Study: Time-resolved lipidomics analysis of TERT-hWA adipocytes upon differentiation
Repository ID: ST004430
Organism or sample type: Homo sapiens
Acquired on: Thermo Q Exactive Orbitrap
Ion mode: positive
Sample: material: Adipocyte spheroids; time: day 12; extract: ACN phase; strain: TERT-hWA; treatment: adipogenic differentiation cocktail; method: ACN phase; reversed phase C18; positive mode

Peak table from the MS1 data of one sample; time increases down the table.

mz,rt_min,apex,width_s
541.4512,0.23,1.2e4,35
416.8648,0.23,1.2e4,29
834.7678,0.28,1.2e4,13
271.2269,0.32,1.2e4,27
256.1911,0.36,1.4e4,24
518.8126,0.36,1.3e4,27
337.2346,0.36,1.2e4,29
304.3003,0.36,1.1e4,13
306.2283,0.46,1.1e4,16
688.5212,0.50,1.4e4,24
583.8802,0.50,1.2e4,13
326.2689,0.50,1.1e4,13
686.8194,0.54,1.2e4,29
336.2019,0.54,1.1e4,35
276.1445,0.54,9.5e3,21
270.1704,0.59,1.1e4,11
342.8288,0.63,1.4e4,24
400.1679,0.63,1.2e4,32
388.2697,0.63,1.1e4,19
344.2094,0.81,1.4e5,19
313.2351,0.81,8.8e4,27
443.3344,0.81,6.7e4,16
342.2488,0.85,1.6e5,8
289.1413,0.85,1.5e5,8
328.2331,0.85,1.4e5,8
298.1862,0.85,1.4e5,8
453.3439,0.85,1.4e5,16
281.1361,0.85,1.4e5,11
317.1147,0.85,1.3e5,16
258.1105,0.85,1.3e5,13
307.1517,0.85,1.3e5,11
303.1585,0.85,1.2e5,8
275.1261,0.85,1.1e5,16
271.1154,0.85,1.1e5,13
300.1824,0.85,1.0e5,13
293.1360,0.85,1.0e5,11
313.1622,0.85,1.0e5,16
260.1860,0.85,8.7e4,21
305.2452,0.85,7.8e4,19
355.2814,0.85,5.9e4,24
295.1522,0.90,1.5e5,21
296.2434,0.90,1.5e5,11
286.9585,0.90,1.4e5,16
310.2228,0.90,1.3e5,16
284.9614,0.90,1.3e5,16
293.1961,0.90,1.2e5,16
297.1675,0.90,1.1e5,11
311.1467,0.90,9.3e4,19
311.2559,0.90,8.6e4,29
292.2120,0.90,8.0e4,16
288.2174,0.90,7.9e4,38
296.2073,0.90,7.4e4,13
327.1780,0.90,7.2e4,19
304.2120,0.90,5.5e4,27
353.1936,0.90,5.5e4,24
286.2014,0.90,5.5e4,40
261.1460,0.90,5.3e4,13
363.2155,0.90,4.7e4,11
281.1727,0.94,1.5e5,24
257.1726,0.94,1.3e5,13
277.0847,0.94,1.1e5,11
263.1620,0.94,9.4e4,21
337.1987,0.94,8.9e4,13
351.2146,0.94,8.2e4,13
365.3011,0.94,8.0e4,19
349.1989,0.94,3.6e4,11
377.2299,0.99,1.5e5,13
251.1624,0.99,1.5e5,24
298.2376,0.99,1.2e5,11
284.1858,0.99,9.7e4,11
270.2065,0.99,9.6e4,11
275.1621,0.99,9.2e4,13
319.1879,0.99,5.7e4,27
319.2256,0.99,4.7e4,25
253.1800,1.03,1.3e5,22
272.2222,1.03,1.0e5,30
309.2041,1.03,7.5e4,40
265.1789,1.03,6.7e4,27
321.2044,1.03,6.4e4,16
256.1908,1.03,5.5e4,24
289.1778,1.03,5.5e4,16
335.2202,1.03,5.2e4,25
305.1722,1.03,5.1e4,22
284.2222,1.03,4.8e4,27
328.2119,1.03,4.7e4,16
332.2433,1.03,4.5e4,32
310.2372,1.03,4.0e4,48
400.3061,1.03,3.9e4,30
365.2301,1.03,3.0e4,22
294.2278,1.08,1.4e5,16
258.2067,1.08,1.1e5,22
255.1956,1.08,9.2e4,25
322.2588,1.08,9.0e4,11
286.2378,1.08,8.2e4,40
393.2859,1.08,7.9e4,11
377.2090,1.08,7.7e4,16
302.2327,1.08,6.6e4,27
281.2109,1.08,6.5e4,22
316.2485,1.08,5.9e4,43
328.2481,1.08,5.5e4,30
326.2324,1.08,5.4e4,27
359.2193,1.08,5.1e4,16
344.2798,1.08,4.8e4,70
291.1939,1.08,4.3e4,27
330.2276,1.08,4.3e4,38
254.2116,1.08,3.4e4,14
344.2433,1.08,3.4e4,48
311.1846,1.12,1.4e5,13
529.3829,1.12,1.0e5,11
283.1902,1.12,6.5e4,27
331.2490,1.12,4.3e4,11
285.2054,1.12,3.8e4,24
378.3216,1.12,3.5e4,11
294.2640,1.17,1.0e5,11
456.7116,1.17,8.2e4,19
398.7523,1.17,8.1e4,24
514.6707,1.17,5.9e4,16
458.7087,1.17,4.8e4,16
454.7140,1.17,4.4e4,16
516.6682,1.17,4.3e4,14
400.7495,1.17,3.7e4,19
572.6289,1.17,3.2e4,11
279.1954,1.21,1.5e5,16
338.2690,1.21,1.5e5,16
356.2795,1.21,1.2e5,19
303.2318,1.21,1.1e5,19
314.2324,1.21,9.5e4,27
338.7965,1.21,9.5e4,30
340.7934,1.21,9.1e4,32
269.1744,1.21,6.1e4,40
340.2485,1.21,6.0e4,32
406.7842,1.21,5.8e4,32
342.2275,1.21,5.8e4,24
396.7553,1.21,5.7e4,22
354.2639,1.21,5.4e4,40
376.2695,1.21,4.6e4,16
372.2380,1.21,3.8e4,16
308.2220,1.21,3.5e4,30
366.3006,1.21,2.9e4,49
342.7901,1.21,2.6e4,22
466.7402,1.21,2.6e4,22
280.8380,1.26,1.3e5,38
334.2952,1.26,1.0e5,14
475.2927,1.26,9.0e4,11
352.2849,1.26,8.6e4,24
270.2430,1.26,7.1e4,19
329.2085,1.26,5.8e4,27
254.2481,1.26,5.7e4,19
305.2105,1.26,5.2e4,30
408.7812,1.26,4.3e4,30
292.2255,1.26,4.2e4,19
297.2048,1.26,4.0e4,27
307.2261,1.26,3.4e4,62
315.3008,1.26,2.9e4,14
326.2689,1.26,2.9e4,56
360.2383,1.26,2.8e4,89
400.2697,1.26,2.7e4,19
275.2005,1.26,2.6e4,40
285.1849,1.30,1.1e5,14
294.2407,1.30,1.0e5,14
365.2781,1.30,8.5e4,11
251.1279,1.30,8.3e4,14
282.8350,1.30,8.2e4,40
330.2641,1.30,6.9e4,46
257.0996,1.30,6.9e4,8
257.2113,1.30,5.9e4,19
295.2265,1.30,4.3e4,51
271.1694,1.30,4.0e4,24
370.2955,1.30,3.8e4,29
317.3164,1.30,3.5e4,27
366.8072,1.30,2.6e4,115
424.7664,1.30,2.2e4,16
565.3540,1.35,8.6e4,11
325.1999,1.35,8.3e4,22
370.2589,1.35,7.4e4,19
348.8255,1.35,6.0e4,327
283.2267,1.35,5.4e4,48
328.2848,1.35,5.0e4,51
422.7697,1.35,3.7e4,112
263.2008,1.35,3.3e4,32
352.2484,1.35,3.0e4,22
336.8518,1.35,2.8e4,43
543.3412,1.39,1.1e5,8
323.2210,1.39,7.7e4,19
343.1321,1.39,7.5e4,11
368.2798,1.39,6.9e4,22
356.2433,1.39,6.7e4,32
358.2954,1.39,4.4e4,75
345.2399,1.39,3.0e4,43
271.2058,1.39,2.2e4,32
337.2355,1.44,8.3e4,22
521.3278,1.44,7.3e4,11
376.3062,1.44,7.3e4,11
287.2006,1.44,6.4e4,35
280.2485,1.44,5.9e4,11
253.1625,1.44,5.0e4,11
346.2956,1.44,4.3e4,27
350.8223,1.44,4.2e4,300
374.2542,1.44,2.3e4,19
476.7696,1.44,2.3e4,19
293.2100,1.48,7.3e4,43
278.8936,1.48,6.8e4,131
320.2435,1.48,6.5e4,13
316.2849,1.48,6.2e4,38
466.2936,1.48,4.2e4,11
266.2118,1.48,4.1e4,21
536.8032,1.48,3.8e4,24
332.2589,1.48,3.3e4,16
352.8245,1.48,2.2e4,54
404.8393,1.48,2.1e4,40
472.8274,1.48,1.7e4,19
360.1808,1.53,1.5e5,11
277.1801,1.53,1.4e5,11
365.1364,1.53,1.2e5,8
350.2692,1.53,6.3e4,43
364.2849,1.53,5.1e4,16
271.1155,1.53,4.5e4,16
309.2421,1.53,2.5e4,16
474.7726,1.53,2.2e4,24
280.8905,1.53,2.1e4,78
284.8381,1.53,2.1e4,21
384.2750,1.57,1.3e5,13
339.2169,1.57,1.2e5,11
382.2592,1.57,8.6e4,11
420.8118,1.57,2.7e4,107
278.2119,1.57,2.6e4,11
390.3220,1.57,2.6e4,13
336.2533,1.57,2.1e4,13
307.1884,1.61,1.1e5,10
556.2833,1.61,9.9e4,11
265.2166,1.61,7.6e4,16
378.3218,1.61,7.2e4,8
310.2744,1.61,5.0e4,11
277.1626,1.61,2.0e4,11
323.1901,1.61,1.7e4,13
406.2450,1.61,1.6e4,19
294.2429,1.66,9.0e4,11
251.2009,1.66,8.6e4,13
342.3006,1.66,7.3e4,155
398.1743,1.66,4.0e4,11
289.1790,1.66,3.3e4,13
372.2748,1.70,1.0e5,11
288.2537,1.70,9.4e4,11
425.1353,1.70,9.1e4,13
415.1064,1.70,9.0e4,13
477.0971,1.70,7.5e4,13
493.1228,1.70,6.0e4,13
380.2233,1.70,4.9e4,13
499.0795,1.70,4.6e4,13
286.3108,1.70,4.2e4,11
704.5164,1.70,3.9e4,11
261.2217,1.70,3.6e4,19
290.2329,1.70,2.9e4,35
290.1349,1.70,2.2e4,54
664.4641,1.75,1.4e5,11
269.2479,1.75,1.1e5,13
314.3056,1.75,8.4e4,13
529.3831,1.75,7.9e4,11
343.2591,1.75,6.9e4,11
286.2744,1.75,4.8e4,51
412.3063,1.75,4.7e4,13
368.3164,1.75,4.1e4,24
362.2170,1.75,3.0e4,38
378.9008,1.75,1.7e4,16
273.1388,1.75,1.6e4,19
489.3584,1.79,1.5e5,11
416.2681,1.79,1.3e5,11
507.3699,1.79,1.1e5,11
616.4640,1.79,5.5e4,11
319.2847,1.79,3.4e4,14
370.3320,1.79,2.7e4,59
485.3567,1.84,1.4e5,11
592.3735,1.84,1.2e5,8
284.8701,1.84,1.2e5,254
488.3259,1.84,1.0e5,8
324.2535,1.84,7.7e4,14
528.4116,1.84,7.3e4,11
289.2163,1.84,5.9e4,46
394.2961,1.84,1.9e4,30
288.9222,1.88,1.3e5,292
368.2926,1.88,1.1e5,11
864.6263,1.88,9.0e4,11
340.2613,1.88,8.9e4,11
265.1439,1.88,8.3e4,8
352.2484,1.88,7.5e4,8
310.2016,1.88,6.9e4,11
294.8660,1.88,6.6e4,211
366.2643,1.88,4.9e4,19
346.8804,1.88,4.6e4,203
338.2326,1.88,4.2e4,16
550.8439,1.88,2.5e4,35
339.2525,1.88,2.5e4,24
300.8223,1.88,2.3e4,59
285.2428,1.88,2.1e4,11
426.8016,1.88,1.9e4,62
484.3851,1.93,8.5e4,11
318.3008,1.93,7.0e4,11
276.2173,1.93,4.8e4,14
399.1787,1.93,4.5e4,19
271.2270,1.93,3.6e4,78
374.3270,1.93,3.2e4,72
273.2212,1.93,3.0e4,19
273.8615,1.93,2.4e4,75
272.1496,1.93,2.2e4,40
296.8629,1.93,2.1e4,54
374.2541,1.93,1.9e4,16
318.2431,1.97,1.2e5,14
320.2586,1.97,1.1e5,14
440.3591,1.97,8.3e4,14
658.4748,1.97,8.0e4,11
362.8661,1.97,4.9e4,182
340.2847,1.97,3.8e4,99
322.2732,1.97,2.8e4,19
382.8375,1.97,2.7e4,118
420.8250,1.97,2.2e4,59
272.9447,1.97,2.1e4,22
614.4483,2.02,1.1e5,11
400.3064,2.02,1.1e5,11
386.2908,2.02,4.7e4,16
283.8902,2.02,2.0e4,46
275.2373,2.06,1.2e5,8
338.3056,2.06,9.9e4,8
396.3326,2.06,9.2e4,13
372.3112,2.06,5.4e4,22
294.8785,2.06,3.5e4,145
356.3163,2.06,2.5e4,70
624.4427,2.06,2.3e4,13
266.1391,2.06,2.3e4,107
349.2353,2.06,2.2e4,16
468.3092,2.11,1.2e5,16
398.2905,2.11,1.2e5,11
352.3061,2.11,1.1e5,16
766.5318,2.11,7.0e4,11
429.1219,2.11,4.5e4,16
602.4294,2.11,3.2e4,32
394.2390,2.11,3.2e4,11
335.2789,2.11,2.8e4,24
497.1094,2.11,2.5e4,11
257.1896,2.11,2.4e4,13
386.3267,2.11,2.3e4,13
417.3149,2.11,2.3e4,11
406.2447,2.11,1.9e4,19
722.5058,2.15,1.4e5,13
305.2689,2.15,1.2e5,16
439.1509,2.15,7.7e4,19
491.1126,2.15,5.4e4,14
309.2836,2.15,4.9e4,16
507.1384,2.15,4.9e4,14
513.0949,2.15,4.7e4,16
558.4030,2.15,4.2e4,27
326.3056,2.15,2.1e4,13
305.2462,2.15,2.0e4,16
401.2327,2.20,1.4e5,8
390.2854,2.20,1.2e5,19
262.8882,2.20,1.0e5,224
418.2591,2.20,9.5e4,11
367.2095,2.20,8.1e4,13
362.2539,2.20,6.7e4,19
514.3772,2.20,5.1e4,37
536.8930,2.20,3.0e4,21
292.2565,2.20,2.9e4,27
267.2320,2.20,2.9e4,96
428.1992,2.20,2.2e4,38
672.5269,2.20,1.9e4,11
280.2484,2.20,1.9e4,19
329.2111,2.24,1.1e5,11
374.2693,2.24,1.1e5,11
411.0942,2.24,1.0e5,8
466.3747,2.24,5.6e4,11
253.2162,2.24,4.1e4,27
298.2744,2.24,3.9e4,32
391.1079,2.24,3.8e4,13
293.1735,2.24,3.3e4,78
492.8660,2.24,3.0e4,35
436.7976,2.24,2.4e4,112
291.2315,2.24,2.0e4,16
283.1906,2.24,1.9e4,16
481.3570,2.24,1.9e4,75
422.3482,2.29,1.3e5,13
269.2092,2.29,1.2e5,16
258.2794,2.29,1.1e5,16
261.2427,2.29,8.3e4,19
516.3068,2.29,6.7e4,13
348.2384,2.29,6.2e4,13
368.2799,2.29,5.8e4,13
278.2693,2.29,5.3e4,24
580.4166,2.29,4.8e4,27
558.9051,2.29,2.5e4,29
338.2689,2.29,1.9e4,16
326.2540,2.29,1.8e4,38
376.2850,2.33,1.3e5,16
808.5423,2.33,9.7e4,11
529.3829,2.33,7.7e4,11
536.3904,2.33,4.8e4,35
542.4269,2.33,4.5e4,13
470.3510,2.33,4.3e4,43
310.8511,2.33,3.6e4,166
378.3217,2.38,1.4e5,11
507.3698,2.38,8.5e4,16
350.2905,2.38,6.6e4,16
